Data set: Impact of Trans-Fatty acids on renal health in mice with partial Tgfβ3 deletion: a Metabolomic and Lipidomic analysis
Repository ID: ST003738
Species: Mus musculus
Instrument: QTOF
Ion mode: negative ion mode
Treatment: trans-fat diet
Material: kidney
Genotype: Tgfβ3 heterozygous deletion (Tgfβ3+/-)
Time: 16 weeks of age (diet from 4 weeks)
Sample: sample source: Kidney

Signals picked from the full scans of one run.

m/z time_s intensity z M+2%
217.861 37 7.0e3 - -
173.871 37 6.3e3 - -
129.881 37 3.8e3 - -
218.868 37 3.6e3 - -
102.949 38 3.7e4 1 -
146.939 38 3.0e4 1 -
190.929 38 2.1e4 1 11
158.979 38 1.5e4 1 24
114.989 38 1.3e4 1 15
58.959 38 9.1e3 - -
307.856 38 8.3e3 1 -
101.950 38 6.3e3 - -
352.856 38 5.9e3 1 -
102.934 39 4.9e3 - -
258.916 39 3.7e3 - -
235.926 40 8.3e3 - -
112.986 41 1.5e5 1 -
264.935 41 1.7e4 - -
131.083 41 3.5e3 - -
145.098 41 3.4e3 - -
134.047 42 2.4e5 - -
168.028 42 6.9e4 - -
266.089 42 2.4e4 - -
184.001 42 1.5e4 - -
191.995 42 1.5e4 - -
107.036 42 1.4e4 - -
154.062 42 8.5e3 - -
145.062 42 8.4e3 - -
88.040 42 7.7e3 - -
180.066 42 5.1e3 - -
154.012 42 4.9e3 - -
378.082 42 3.9e3 - -
100.040 42 3.7e3 - -
146.046 43 5.3e4 1 -
102.056 43 3.8e4 - -
181.071 43 3.6e4 - -
142.998 43 1.6e4 - -
396.127 43 1.4e4 - -
293.042 43 1.4e4 - -
179.055 43 1.0e4 - -
330.996 43 7.3e3 - -
356.099 43 6.4e3 1 -
341.109 43 5.9e3 - -
93.045 43 5.0e3 - -
92.025 43 4.7e3 - -
101.024 43 4.5e3 - -
309.016 43 4.3e3 - -
225.986 43 4.3e3 - -
95.934 43 4.1e3 - -
430.046 43 3.7e3 - -
124.007 44 1.1e6 1 4
267.073 44 1.4e5 1 2
271.004 44 6.8e4 1 9
135.031 44 4.4e4 1 -
128.035 44 4.0e4 1 -
214.048 44 4.0e4 1 -
243.062 44 3.6e4 - -
286.978 44 2.4e4 1 18
181.965 44 2.2e4 - -
302.066 44 1.7e4 - -
132.030 44 1.7e4 - -
113.024 44 1.5e4 - -
340.032 44 1.4e4 - -
282.084 44 1.3e4 - -
139.984 44 1.1e4 - -
390.953 44 1.1e4 - -
108.020 44 9.4e3 - -
111.020 44 9.0e3 - -
279.037 44 8.9e3 - -
110.024 44 8.6e3 - -
377.085 44 7.9e3 - -
303.921 44 7.6e3 - -
392.951 44 7.5e3 - -
466.123 44 6.4e3 - -
249.021 44 6.3e3 - -
414.069 44 6.3e3 - -
219.845 44 5.5e3 - -
59.014 44 5.4e3 - -
133.014 44 5.1e3 - -
106.980 44 5.0e3 - -
305.919 44 4.9e3 - -
115.003 44 4.7e3 - -
267.944 44 4.5e3 - -
150.042 44 4.1e3 - -
356.007 44 4.0e3 - -
379.085 44 3.4e3 - -
193.035 45 5.2e4 1 -
151.026 45 2.4e4 - -
218.103 45 1.3e4 - -
195.051 45 1.1e4 - -
196.811 45 1.1e4 - -
167.021 45 9.2e3 - -
140.012 45 8.2e3 - -
92.928 45 7.5e3 - -
165.836 45 6.3e3 - -
383.109 45 6.2e3 - -
94.925 45 5.2e3 - -
485.086 45 4.1e3 - -
528.107 45 4.0e3 - -
124.991 45 3.6e3 - -
